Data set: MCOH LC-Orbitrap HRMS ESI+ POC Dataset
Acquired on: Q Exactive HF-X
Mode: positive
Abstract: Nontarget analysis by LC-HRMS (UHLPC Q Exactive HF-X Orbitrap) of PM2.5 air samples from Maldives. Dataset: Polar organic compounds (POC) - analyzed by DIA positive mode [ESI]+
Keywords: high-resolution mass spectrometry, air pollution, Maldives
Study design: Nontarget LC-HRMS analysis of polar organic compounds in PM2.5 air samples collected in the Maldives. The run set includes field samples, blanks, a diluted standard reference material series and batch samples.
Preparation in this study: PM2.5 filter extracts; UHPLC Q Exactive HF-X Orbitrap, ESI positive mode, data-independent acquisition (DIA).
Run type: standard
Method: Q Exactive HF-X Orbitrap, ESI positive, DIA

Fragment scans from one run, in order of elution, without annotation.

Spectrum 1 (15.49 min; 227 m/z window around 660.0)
55.0546 45
57.0702 49
67.0545 37
69.0701 39
71.0857 28
79.0591 24
81.0774 51
83.0932 36
87.0501 14
89.0659 27
91.0595 53
93.0743 28
95.0900 51
97.1047 15
100.1156 100
105.0713 21
107.0869 23
109.1014 26
111.0442 15
119.0857 18
121.1014 17
133.1013 15
182.1543 46
209.1652 19
210.1492 30
371.2279 15
549.4885 36
550.4923 13

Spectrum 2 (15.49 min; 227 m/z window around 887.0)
71.0858 49
79.0592 37
81.0775 87
83.0933 45
85.1081 22
87.0502 27
89.0660 48
91.0597 63
93.0744 51
95.0537 22
95.0901 100
97.0684 23
97.1048 36
105.0714 43
107.0870 50
109.1015 68
117.0702 29
119.0859 40
121.1015 44
123.1171 31
125.0965 22
131.0859 33
133.1015 36
135.1171 31
145.1016 29
147.1172 24
159.1172 22
184.0739 30

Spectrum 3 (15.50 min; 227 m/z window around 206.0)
53.0390 14
55.0546 60
57.0702 37
65.0388 20
67.0544 34
69.0700 33
71.0856 21
78.9992 30
79.0591 28
81.0773 37
83.0931 39
91.0595 36
93.0742 17
95.0536 26
95.0899 36
97.1046 23
98.9876 18
100.1156 100
105.0712 17
107.0505 22
107.0868 18
109.1013 24
115.0543 14
121.1013 17
123.1169 13
135.1169 20
149.0235 16
149.1327 13

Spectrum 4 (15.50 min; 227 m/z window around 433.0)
55.0546 100
57.0702 34
67.0544 45
69.0700 33
71.0857 15
79.0591 35
81.0773 55
83.0931 35
89.0659 18
91.0595 44
93.0742 28
95.0536 12
95.0899 46
97.1046 14
98.9877 22
100.1156 38
105.0712 35
107.0869 19
109.1013 27
117.0700 12
119.0857 22
121.1013 16
123.1169 15
128.0622 12
129.0700 12
133.0860 17
135.1169 11
165.0701 13

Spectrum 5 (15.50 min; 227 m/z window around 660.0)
55.0546 49
57.0702 52
67.0545 42
69.0701 43
71.0857 30
79.0592 25
81.0774 60
83.0932 41
87.0502 16
89.0659 25
91.0596 59
93.0743 32
95.0900 56
97.1047 15
100.1156 100
105.0713 23
107.0869 26
109.1014 29
111.0443 15
119.0858 19
121.1014 20
131.0857 15
133.1013 14
182.1543 48
209.1652 20
210.1492 32
549.4885 37
550.4920 15

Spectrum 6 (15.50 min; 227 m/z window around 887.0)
71.0858 49
79.0592 37
81.0775 86
83.0933 43
85.1082 22
87.0502 27
89.0660 47
91.0597 63
93.0744 53
95.0901 100
97.0684 22
97.1048 38
105.0714 44
107.0870 49
109.1015 69
117.0702 31
119.0859 42
121.1015 47
123.1172 35
125.0965 23
131.0859 34
133.1015 37
135.1171 32
143.0859 23
145.1016 30
147.1172 26
159.1172 22
184.0739 33

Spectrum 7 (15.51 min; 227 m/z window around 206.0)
53.0390 16
55.0546 62
57.0702 33
65.0388 20
67.0544 34
69.0700 32
71.0856 22
78.9992 31
79.0591 29
81.0773 38
83.0931 39
91.0595 39
93.0742 21
95.0536 28
95.0899 36
97.1046 25
98.9877 19
100.1156 100
105.0712 16
107.0505 20
107.0869 20
109.1013 23
115.0543 15
121.1013 19
123.1170 14
125.0962 14
135.1169 16
149.0236 16

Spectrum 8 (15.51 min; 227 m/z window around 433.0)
55.0546 100
57.0702 34
67.0544 48
69.0701 34
71.0857 18
79.0591 38
81.0773 56
83.0931 36
89.0659 20
91.0595 51
93.0742 30
95.0536 14
95.0900 49
97.1046 16
98.9877 20
100.1156 42
105.0712 38
107.0869 23
109.1013 27
117.0701 12
119.0857 22
121.1013 14
123.1170 16
128.0622 14
131.0857 12
133.0859 18
135.1169 12
165.0701 14

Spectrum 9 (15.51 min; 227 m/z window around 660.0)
55.0546 50
57.0702 55
67.0544 43
69.0700 44
71.0857 31
79.0591 27
81.0774 59
83.0931 46
85.1080 14
87.0501 15
89.0659 25
91.0595 61
93.0743 32
95.0900 59
97.1046 17
100.1156 100
105.0712 26
107.0869 27
109.1014 29
111.0442 16
119.0857 21
121.1014 21
131.0857 15
133.1013 15
182.1542 50
209.1651 19
210.1491 32
549.4882 41

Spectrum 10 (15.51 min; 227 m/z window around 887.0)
71.0857 51
79.0592 38
81.0774 88
83.0932 44
85.1081 21
87.0502 27
89.0660 43
91.0597 64
93.0744 51
95.0537 21
95.0901 100
97.0684 22
97.1047 36
105.0714 42
107.0870 52
109.1015 65
117.0702 30
119.0859 41
121.1015 45
123.1171 32
125.0964 22
131.0859 33
133.1015 34
135.1171 30
145.1016 26
147.1172 23
159.1172 20
184.0739 30

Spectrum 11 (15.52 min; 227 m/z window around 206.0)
53.0390 18
55.0546 62
57.0702 37
65.0388 21
67.0544 39
69.0700 35
71.0856 20
78.9992 29
79.0591 33
81.0773 42
83.0931 37
91.0595 43
93.0742 20
95.0536 28
95.0899 38
97.1046 25
98.9877 18
100.1156 100
105.0712 17
107.0505 19
107.0869 20
109.1013 26
115.0544 15
121.1013 21
123.1169 15
125.0962 20
135.1169 17
149.0235 17

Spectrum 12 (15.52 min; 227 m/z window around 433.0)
55.0546 100
57.0702 32
67.0544 50
69.0700 33
71.0857 15
79.0591 39
81.0773 58
83.0931 35
89.0659 15
91.0595 51
93.0742 29
95.0899 49
97.1046 16
98.9877 22
100.1156 40
105.0712 40
107.0869 21
109.1013 24
117.0700 13
119.0857 22
121.1013 15
123.1169 15
128.0621 14
129.0700 13
131.0857 13
133.0859 14
133.1012 14
135.1169 12
